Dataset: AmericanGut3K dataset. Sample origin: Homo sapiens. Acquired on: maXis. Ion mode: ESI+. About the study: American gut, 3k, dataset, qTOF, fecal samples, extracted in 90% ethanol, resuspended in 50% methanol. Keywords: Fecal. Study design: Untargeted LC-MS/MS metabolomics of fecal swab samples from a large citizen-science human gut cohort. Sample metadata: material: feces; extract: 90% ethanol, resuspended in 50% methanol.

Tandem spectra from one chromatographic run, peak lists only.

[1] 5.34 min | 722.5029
MZ = 357.2792 410.3277 358.2835 415.2807 375.2898 411.3331 433.2941 215.1786 247.1732 376.2951
abundance = 100 48 32 22 13 10 8 7 6 6

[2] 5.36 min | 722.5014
MZ = 357.2802 410.3262 358.2823 415.2851 375.2927 413.2668 215.1800 376.2918 339.2739 359.2822
abundance = 100 30 28 22 15 10 7 6 6 5

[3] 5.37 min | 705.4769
MZ = 357.2791 358.2822 373.2737 355.2643 375.2878 339.2667 337.2564 161.1320 221.1556 359.2874
abundance = 100 24 12 10 9 7 5 4 4 3

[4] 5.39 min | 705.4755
MZ = 357.2784 358.2833 373.2749 355.2640 337.2535 375.2901 356.2682 247.1677 149.1328 374.2825
abundance = 100 28 25 23 10 10 10 9 7 7

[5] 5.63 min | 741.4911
MZ = 371.2582 121.0649 372.2615 353.2477 335.2368 147.0805 161.0961 219.1761 201.1653 354.2510
abundance = 100 35 25 23 12 9 8 5 5 4

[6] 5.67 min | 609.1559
MZ = 207.0647 193.0529 237.0731 399.1066 163.0394 429.1175 591.1533 208.0702 577.1277 210.1179
abundance = 100 38 35 28 26 17 12 10 10 9

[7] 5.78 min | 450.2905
MZ = 326.2719 313.2741 239.2388 327.2724 88.0405 212.0594 194.0478 97.0993 280.2637 81.0688
abundance = 100 71 39 26 20 19 13 12 9 9

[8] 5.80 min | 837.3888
MZ = 837.3879 737.4999 777.3768 738.5040 119.0862 339.2252 779.3655 147.1212 193.1018 757.3921
abundance = 100 87 82 35 33 30 26 26 22 22

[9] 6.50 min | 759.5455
MZ = 759.5413 89.0586 133.0852 177.1146 301.2789 85.0996 169.1955 757.5049 756.5550 247.2075
abundance = 100 71 63 49 28 20 18 18 17 17

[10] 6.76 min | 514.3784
MZ = 89.0593 133.0872 508.3442 177.1122 505.8660 406.2532 506.3710 417.2399 221.1395 85.1002
abundance = 100 62 52 42 36 32 28 27 26 23

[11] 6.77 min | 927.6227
MZ = 927.6236 925.4814 923.6779 924.6736 923.4967 924.4976 133.0847 865.4656 745.4169 89.0599
abundance = 100 24 21 9 9 7 6 5 5 5

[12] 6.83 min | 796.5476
MZ = 796.5468 792.5931 133.0838 793.5981 89.0585 794.4633 794.5665 793.4903 141.0715
abundance = 100 7 5 4 3 2 2 2 2

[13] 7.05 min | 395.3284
MZ = 377.3259 195.1227 89.0589 378.3337 133.0877 121.1032 395.3335 196.1333 87.0425 393.2863
abundance = 100 61 49 26 24 24 24 18 17 15

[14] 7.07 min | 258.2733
MZ = 258.2764 256.2705 254.9207 88.0770 185.0963 214.9548 159.1148 218.1725
abundance = 100 48 22 14 12 10 10 9

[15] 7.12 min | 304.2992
MZ = 304.3026 121.1022 91.0541 98.1050 79.0467 108.0858 159.1145 175.1448 107.0579 147.1134
abundance = 100 21 13 11 10 10 8 8 8 7

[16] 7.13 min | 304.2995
MZ = 304.3028 80.0488 163.0865 284.1613 111.1192 81.0700 221.1624 189.1352 302.2384 237.2145
abundance = 100 15 14 12 12 11 10 10 10 9

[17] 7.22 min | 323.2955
MZ = 323.2992 305.2871 221.1899 121.1014 159.1119 129.0704 204.8016 288.3069 81.0683 89.0615
abundance = 100 19 13 11 11 11 11 10 10 9

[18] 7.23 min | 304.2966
MZ = 304.2991 151.1523 80.0482 75.0427 160.1109 171.0829 277.1396 150.1336 161.1258 137.1338
abundance = 100 8 8 7 7 6 5 5 5 5

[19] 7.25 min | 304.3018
MZ = 304.2991 245.2292 143.0847 127.1430 145.1046 257.1211 219.1147 181.1179 147.1183 151.8470
abundance = 100 10 8 8 6 5 5 5 5 5

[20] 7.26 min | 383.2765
MZ = 383.2760 161.1359 81.0694 95.0840 133.1004 79.0529 135.1224 124.1177 365.3306 381.3362
abundance = 100 29 27 16 15 12 12 11 11 11

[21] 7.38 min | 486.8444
MZ = 133.0873 89.0590 373.2115 177.1123 478.3331 210.1183 362.2249 373.7180 484.3576 85.1026
abundance = 100 82 52 45 37 28 27 26 24 23

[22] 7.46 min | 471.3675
MZ = 471.3655 188.0728 205.0961 109.1022 159.0883 155.0161 239.0374 250.1781 99.0791 469.3273
abundance = 100 11 7 6 5 3 3 3 3 3

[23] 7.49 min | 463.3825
MZ = 427.3583 165.0907 428.3611 166.0938 205.1234 449.3805 191.1062 175.1160 149.0946 345.2776
abundance = 100 69 28 12 12 9 8 8 8 8

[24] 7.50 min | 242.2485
MZ = 242.2505 167.1375 224.1741
abundance = 100 10 8

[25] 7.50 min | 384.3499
MZ = 100.0739 118.0849 382.3314 84.8644 277.3047 364.3174 231.1799 115.0553 165.1612 91.0547
abundance = 100 83 55 24 20 20 18 16 16 16

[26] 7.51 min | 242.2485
MZ = 242.2453 85.1005 110.1023 173.1665 98.0962 184.1736 83.0869 170.1107 143.0828 186.1318
abundance = 100 13 12 10 9 8 8 8 7 7

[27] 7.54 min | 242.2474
MZ = 242.2461 191.1458 85.1012 137.0798 86.1031
abundance = 100 7 6 5 4

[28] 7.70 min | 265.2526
MZ = 265.2511 95.0869 83.0881 107.0878 135.1162 247.2408 97.0689 109.0997 121.1023 81.0714
abundance = 100 21 20 19 19 16 15 14 14 12

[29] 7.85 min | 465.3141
MZ = 445.3650 177.0925 405.2899 463.3784 463.3389 137.0563 213.2193 446.3828 137.1301 165.0938
abundance = 100 70 70 68 60 53 48 44 37 34

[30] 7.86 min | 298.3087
MZ = 298.3093 256.2643 257.2596 161.1306 278.2567 290.1923 79.0531 254.0829 83.0810 128.1096
abundance = 100 93 19 15 11 10 9 9 9 9

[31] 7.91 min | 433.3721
MZ = 151.0759 191.1083 205.1235 414.3488 431.3481 152.0805 192.1067 164.0823 413.3640 217.1254
abundance = 100 32 15 11 10 9 8 6 6 5

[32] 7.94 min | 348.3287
MZ = 81.0697 151.0382 346.3049 137.1104 187.1130 161.0585 179.0702 217.1953 85.0663 185.0976
abundance = 100 83 72 67 61 57 47 47 39 38

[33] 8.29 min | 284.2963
MZ = 284.2926 186.1459 223.1980 189.1716 242.2712 156.0954 136.1206 219.9009 226.8935 266.2780
abundance = 100 8 7 7 6 6 5 5 5 5

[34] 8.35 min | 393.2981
MZ = 393.2972 109.1012 149.0224 391.3049 257.0431 357.3672 167.0350 144.0983 254.1740 383.8171
abundance = 100 15 10 8 3 3 3 2 2 2

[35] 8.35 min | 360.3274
MZ = 360.3260 358.3713 358.3371 358.2807 268.2988 123.1168 170.9214 335.6598 133.1001 215.1732
abundance = 100 8 6 6 5 4 4 4 4 4

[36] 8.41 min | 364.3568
MZ = 364.3569 95.0835 195.1122 362.3448 156.1398 295.2524 115.0789 198.1685 294.3174 111.1159
abundance = 100 11 10 8 8 7 6 6 6 5

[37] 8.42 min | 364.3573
MZ = 364.3564 294.3133 348.3275 123.1065 305.3189 238.2086 154.1177 176.1041 260.1582 126.0912
abundance = 100 12 10 10 10 9 7 6 6 5

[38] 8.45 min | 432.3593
MZ = 191.1058 432.3589 164.0829 192.1097 189.0913 151.0757 152.0836 414.3521 165.0876 203.1058
abundance = 100 89 30 18 14 13 10 9 7 6

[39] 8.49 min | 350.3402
MZ = 350.3444 348.3244 100.0747 182.1502 315.1898 200.1681 293.2303 263.1574 293.2137 115.0523
abundance = 100 34 16 15 7 7 6 6 5 5

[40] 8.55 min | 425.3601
MZ = 425.3569 95.0869 109.0995 423.3231 86.0938 177.1613 107.0908 121.1012 193.1565 89.0589
abundance = 100 4 3 3 3 3 2 2 2 2

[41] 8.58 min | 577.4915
MZ = 535.4829 577.4985 559.4708 346.3440 536.4877 409.3821 352.2499 405.3855 115.1106 279.2317
abundance = 100 41 35 29 28 19 17 15 14 14

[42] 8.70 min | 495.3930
MZ = 98.9839 267.1712 435.3567 116.9947 457.3407 436.3622 123.1154 268.1784
abundance = 100 12 10 5 4 4 2 2

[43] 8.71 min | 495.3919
MZ = 98.9840 267.1724 435.3629 436.3651 116.9968 457.3365
abundance = 100 18 18 6 4 4

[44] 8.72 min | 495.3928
MZ = 98.9838 435.3592 267.1703 457.3450 436.3636 116.9954 268.1751 155.0101
abundance = 100 24 21 4 4 4 3 3

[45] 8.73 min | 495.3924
MZ = 98.9838 435.3624 267.1719 116.9936 457.3414 436.3597 268.1753 169.0515
abundance = 100 22 17 10 7 3 2 2

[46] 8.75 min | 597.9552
MZ = 115.1112 173.1530 117.0905 185.1337 81.0321 87.0435 339.3239 231.1939 233.1747 330.2397
abundance = 100 79 62 50 40 31 28 26 26 22

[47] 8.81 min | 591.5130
MZ = 549.5009 591.5139 117.0906 550.5016 173.1526 233.1757 352.2517 115.1114 346.3490 409.3797
abundance = 100 62 54 48 37 34 32 30 29 27

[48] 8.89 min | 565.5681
MZ = 282.2796 310.3115 565.5635 311.3113 309.3236 283.2768 299.3099 281.2991 327.3350 133.0869
abundance = 100 100 82 36 22 17 17 14 12 11

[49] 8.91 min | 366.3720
MZ = 366.3689 144.1385 83.0876 296.3292 142.1187 349.3476 364.3398 282.3065 242.2953 160.1190
abundance = 100 25 21 20 14 13 13 11 10 8

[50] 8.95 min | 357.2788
MZ = 357.2768 355.2579 145.1050 248.1679 147.1129 157.0987 268.3050 121.1010 243.2186 159.1174
abundance = 100 16 13 11 10 10 9 9 9 8

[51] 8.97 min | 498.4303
MZ = 98.9846 435.3560 267.1691 436.3615 498.4248 116.9951 457.3399 236.2354 478.4636 100.9877
abundance = 100 20 18 14 14 13 11 7 5 4

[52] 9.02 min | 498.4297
MZ = 98.9836 498.4307 267.1700 457.3449 435.3582 436.3629 458.3393 116.9950 268.1786 126.0912
abundance = 100 67 17 16 12 10 3 3 2 2

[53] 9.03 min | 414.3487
MZ = 414.3490 151.0752 152.0800 150.0675 191.1045 205.1163 412.3646 412.3386 138.0693 412.2888
abundance = 100 74 18 12 11 6 6 5 4 4

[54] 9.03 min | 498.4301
MZ = 98.9838 498.4322 267.1714 435.3613 457.3377 116.9937 436.3640 458.3432 481.4199 480.4231
abundance = 100 47 11 11 10 9 5 4 3 3

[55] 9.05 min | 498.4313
MZ = 98.9837 498.4324 457.3398 435.3621 436.3628 267.1729 268.1757 478.4617 116.9939 236.2389
abundance = 100 55 18 14 14 11 7 7 4 4

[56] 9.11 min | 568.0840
MZ = 310.3093 282.2808 565.5674 566.5760 283.2821 117.0911 299.3049 311.3159 312.2527 99.0816
abundance = 100 89 57 36 31 27 22 18 15 14

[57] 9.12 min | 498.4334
MZ = 98.9837 498.4292 457.3440 435.3609 267.1689 116.9936 480.4834 436.3669 228.2342 100.9876
abundance = 100 46 16 14 10 10 7 6 4 3

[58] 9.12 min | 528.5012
MZ = 510.4950 528.4959 256.2630 238.2533 508.4665 89.0578 493.4863 257.2710 511.4948 226.2541
abundance = 100 67 65 31 15 15 14 13 13 12

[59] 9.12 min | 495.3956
MZ = 98.9841 435.3592 267.1710 116.9939 436.3646 457.3409
abundance = 100 17 16 9 5 2

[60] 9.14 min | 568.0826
MZ = 282.2799 565.5663 310.3104 566.5728 283.2812 311.3127 327.3347 117.0917 175.1319 299.3049
abundance = 100 94 84 39 36 29 27 23 20 18

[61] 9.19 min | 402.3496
MZ = 402.3492 137.0592 177.0913 138.0665 136.0529 150.0670 178.0969 400.3623 191.1039 163.0769
abundance = 100 23 20 11 7 4 3 3 2 2

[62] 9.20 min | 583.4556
MZ = 583.4565 326.2678 175.1307 157.1028 117.0897 186.1276 264.2610 368.3600 215.1404 581.4518
abundance = 100 10 5 3 2 2 2 2 2 2

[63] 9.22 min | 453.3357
MZ = 453.3318 98.9835 187.0368 188.0384 205.0470 451.3783 268.1761 433.3889 107.0865 439.3657
abundance = 100 78 74 11 9 7 6 5 5 4

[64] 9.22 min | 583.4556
MZ = 583.4538 326.2676 327.2708 344.2815 117.0894 245.2286 76.0377 81.0701 558.0152 251.2356
abundance = 100 76 18 17 8 7 6 5 5 5

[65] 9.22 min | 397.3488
MZ = 121.0654 397.3443 109.0684 81.0716 395.3364 137.1301 147.0864 208.2172 257.1913 97.1057
abundance = 100 36 14 14 12 11 9 9 9 8

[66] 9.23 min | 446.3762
MZ = 428.3641 165.0898 446.3800 429.3687 139.0739 176.0811 205.1261 177.0900 193.0872 179.0719
abundance = 100 47 44 40 22 19 19 18 17 16

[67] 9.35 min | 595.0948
MZ = 117.0913 175.1321 233.1761 215.1433 310.3109 273.1841 157.1027 244.1716 487.3326 291.2178
abundance = 100 70 51 34 26 24 22 19 19 18

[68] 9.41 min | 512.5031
MZ = 512.4998 494.4933 270.2788 492.4760 495.5031 242.2474 493.4828 252.2672 109.1015 271.2858
abundance = 100 97 44 37 32 17 16 16 12 12

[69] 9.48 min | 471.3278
MZ = 471.3331 158.0933 428.3891 457.3641 401.3752 190.0807 315.3116 98.9815 174.1849 84.0824
abundance = 100 10 10 10 9 9 8 7 7 7

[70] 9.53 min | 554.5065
MZ = 264.2715 536.5010 312.2546 282.2787 518.4933 252.2677 538.5226 265.2728 326.2704 284.2974
abundance = 100 42 39 33 20 20 19 16 16 16

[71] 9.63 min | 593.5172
MZ = 590.4368 274.1761 590.4968 273.1628 311.2528 591.4896 265.2544 200.1683 520.4972 578.5737
abundance = 100 66 64 60 60 58 49 48 48 48

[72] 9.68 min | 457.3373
MZ = 457.3419 416.3906 417.3963 135.1151 370.3831 455.3457 229.2028 455.4426 165.0782 372.3566
abundance = 100 38 18 8 7 7 6 6 6 5

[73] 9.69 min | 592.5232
MZ = 592.5245 310.3121 589.4307 589.3677 147.1258 123.1134 163.0438 179.1461 164.0455 278.2603
abundance = 100 30 26 20 14 11 10 10 10 9

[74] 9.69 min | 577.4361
MZ = 577.4395 575.4036 575.4631 517.4335 83.0114 517.4699 567.4319 144.0790 562.4395 87.0428
abundance = 100 31 28 23 15 14 14 13 13 12

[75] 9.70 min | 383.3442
MZ = 383.3399 187.1229 381.3179 99.0793 186.1280 368.3116 119.0794 185.1340 188.1259 199.1202
abundance = 100 24 18 8 7 6 6 6 6 5

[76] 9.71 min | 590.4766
MZ = 590.4747 588.4976 348.2531 587.5513 588.4339 575.2977 587.4222 246.1439 158.1197 207.0990
abundance = 100 10 7 5 4 3 3 3 3 3

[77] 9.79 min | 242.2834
MZ = 242.2861 85.1012 149.1385 95.0839 196.9680 86.1035 123.9594
abundance = 100 11 5 4 4 4 4

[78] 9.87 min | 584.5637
MZ = 584.5567 298.3117 566.5541 548.5406 268.2683 567.5562 299.3191 280.3018 524.5079 272.2595
abundance = 100 39 22 17 14 13 11 8 7 6

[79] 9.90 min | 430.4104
MZ = 430.4050 111.1181 397.3823 176.1604 400.8679 162.1301 257.2281 137.0986 201.1320 179.1495
abundance = 100 10 7 6 6 6 5 5 5 4

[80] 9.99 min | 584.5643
MZ = 584.5602 566.5508 280.2996 298.3124 548.5396 567.5474 268.2979 254.2863 582.5021 296.2905
abundance = 100 51 22 21 19 11 11 9 9 8

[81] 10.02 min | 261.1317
MZ = 261.1299 230.8786 149.1338 203.1795 219.1755 229.1064
abundance = 100 10 10 10 6 6

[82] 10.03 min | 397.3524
MZ = 187.1180 189.1370 395.1687 395.3111 85.0998 233.1703 228.2101 240.2720 361.3149 170.0837
abundance = 100 100 96 81 79 79 69 67 58 56

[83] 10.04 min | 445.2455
MZ = 445.2425 443.3311 399.2344 443.4442 237.1678 149.1309 410.4279 97.1028 327.2045 341.1890
abundance = 100 22 18 14 8 7 7 7 7 7

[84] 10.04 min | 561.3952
MZ = 559.3836 559.5145 195.0331 282.2756 515.3184 262.2586 264.2730 546.5316 546.4968 287.2020
abundance = 100 22 20 13 13 11 11 11 11 10

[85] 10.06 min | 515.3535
MZ = 515.3591 513.3362 121.1028 375.2079 513.3918 176.0735 254.8821 278.2618 479.3193 265.2484
abundance = 100 13 7 7 7 7 7 7 5 5

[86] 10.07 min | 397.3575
MZ = 397.3554 187.1225 186.1162 173.1075 199.1250 188.1277 289.2174 240.1838 200.1314 379.3114
abundance = 100 20 8 7 7 6 6 6 5 5

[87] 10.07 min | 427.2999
MZ = 427.3039 165.0956 425.4547 101.0607 411.3793 98.9775 381.2589 425.4189 109.1044 354.3380
abundance = 100 12 11 10 9 8 7 7 7 7

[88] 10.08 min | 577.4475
MZ = 577.4425 575.3863 517.4188 574.4643 575.4661 433.3252 574.3544 561.7915 575.5038 484.3996
abundance = 100 14 13 13 11 9 9 8 8 8

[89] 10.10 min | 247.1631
MZ = 124.0875 125.0898 124.0357 189.1060 231.1063
abundance = 100 17 7 4 3

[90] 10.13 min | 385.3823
MZ = 385.3798 177.1618 135.1148 121.1024 338.3390 383.2776 221.2192 372.6811 123.1185 321.6788
abundance = 100 69 45 44 37 34 31 29 28 27

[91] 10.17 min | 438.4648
MZ = 98.9837 116.9947 87.0443 223.1024 149.1234 267.1692 319.1921 421.3391 228.1425 395.2437
abundance = 100 23 12 6 5 4 4 3 3 3

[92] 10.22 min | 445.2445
MZ = 445.2423 443.3336 443.4437 399.2330 442.3454 443.2757 243.2130 98.9848 347.1363 353.2344
abundance = 100 21 11 8 8 7 6 5 5 4

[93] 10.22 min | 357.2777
MZ = 357.2754 181.1269 355.2745 81.0679 161.1315 189.1662 235.1686 247.1647 249.1878 217.1971
abundance = 100 18 16 12 11 11 11 11 10 10

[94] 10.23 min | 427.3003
MZ = 427.3041 165.0947 424.3958 138.0960 177.0913 372.3685 147.1229 359.2025 425.2354 83.0871
abundance = 100 9 8 7 7 7 6 6 6 6

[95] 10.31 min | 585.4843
MZ = 585.4780 405.3174 582.3607 582.8682 558.0078 172.1518 326.3006 538.4633 87.0445 481.3932
abundance = 100 18 16 14 10 10 10 9 9 9

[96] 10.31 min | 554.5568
MZ = 536.5434 554.5548 270.2816 298.3081 537.5410 552.4763 87.0422 256.2654 280.2994 284.2935
abundance = 100 79 43 38 31 22 22 21 17 17

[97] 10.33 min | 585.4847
MZ = 585.4794 582.3686 582.5546 583.3828 300.1586 239.1228 483.2817 567.5172 299.3080 583.2971
abundance = 100 18 16 16 13 13 13 13 12 12

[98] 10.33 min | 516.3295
MZ = 514.4720 513.3623 457.3271 144.0899 379.2490 499.3368 285.1740 509.3355 514.4193 110.1051
abundance = 100 86 77 68 64 55 54 52 48 46

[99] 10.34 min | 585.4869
MZ = 585.4905 582.8648 176.0751 309.1688 582.5524 263.2383 515.4004 583.9192 156.0959 177.1632
abundance = 100 22 19 13 12 12 10 10 9 9

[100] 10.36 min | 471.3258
MZ = 471.3302 151.1161 399.1036 468.3940 430.3698 84.0828 432.9515 469.2512 373.3317 374.1633
abundance = 100 12 10 8 7 7 6 5 5 4

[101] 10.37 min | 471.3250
MZ = 471.3308 469.3521 468.4084 249.1292 468.3005 318.1891 380.3178 265.2639 459.7912 85.0298
abundance = 100 14 9 6 6 5 5 5 5 4

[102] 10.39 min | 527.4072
MZ = 527.4003 161.0534 525.3715 525.2590 277.2684 175.0670 524.4606 89.0559 145.0772 353.1371
abundance = 100 18 14 13 10 10 9 9 8 8

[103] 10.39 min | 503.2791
MZ = 501.3362 501.3810 87.0420 172.9883 129.0528 501.1463 466.3454 185.1320 343.3401 500.5028
abundance = 100 99 45 39 37 37 34 31 28 26

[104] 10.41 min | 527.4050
MZ = 527.4025 161.0550 525.2874 411.3186 87.0441 341.2687 465.2538 175.0639 98.9843 217.1136
abundance = 100 26 16 13 9 8 7 7 6 6

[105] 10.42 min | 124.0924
MZ = 83.0579 116.9712
abundance = 100 74

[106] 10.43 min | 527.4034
MZ = 527.4014 161.0550 121.1060 115.0785 436.0715 255.1269 525.2719 114.0523 160.1143 253.1671
abundance = 100 25 10 7 7 7 6 6 6 5
